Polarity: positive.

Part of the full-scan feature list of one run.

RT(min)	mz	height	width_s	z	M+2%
0.10	183.965	1.1e1	11	-	-
0.10	282.051	6.1e0	6	-	-
0.10	652.617	5.1e0	9	-	-
0.10	102.510	5.1e0	5	-	-
0.12	158.004	1.5e1	7	-	-
0.14	261.858	1.3e1	9	-	-
0.14	524.688	7.1e0	4	-	-
0.15	113.968	2.5e1	17	-	-
0.17	100.962	2.9e1	8	-	-
0.19	281.052	2.5e1	16	-	-
0.19	221.090	1.2e1	10	-	-
0.19	412.765	7.1e0	6	-	-
0.19	305.850	5.1e0	10	-	-
0.20	135.974	1.5e1	5	-	-
0.20	330.827	7.1e0	7	-	-
0.20	106.994	5.1e0	18	-	-
0.22	112.959	1.2e1	4	-	-
0.22	429.737	1.1e1	7	-	-
0.24	158.008	2.5e1	15	-	-
0.24	267.897	2.1e1	12	-	-
0.24	109.972	1.5e1	9	-	-
0.24	130.972	1.5e1	13	-	-
0.24	421.895	7.1e0	14	-	-
0.26	128.955	3.0e1	32	-	-
0.26	161.972	2.3e1	7	-	-
0.26	281.057	2.3e1	20	-	-
0.26	444.765	1.8e1	11	-	-
0.26	410.776	1.1e1	9	-	-
0.26	255.859	1.0e1	16	-	-
0.29	380.840	9.1e0	20	-	-
0.31	149.955	1.4e1	11	-	-
0.31	433.740	1.2e1	12	-	-
0.31	178.989	1.2e1	7	-	-
0.31	298.087	8.3e0	6	-	-
0.31	243.891	6.1e0	12	-	-
0.31	152.971	5.1e0	4	-	-
0.32	298.858	2.2e1	7	-	-
0.32	102.969	2.0e1	6	-	-
0.32	159.967	1.2e1	8	-	-
0.32	144.995	1.1e1	10	-	-
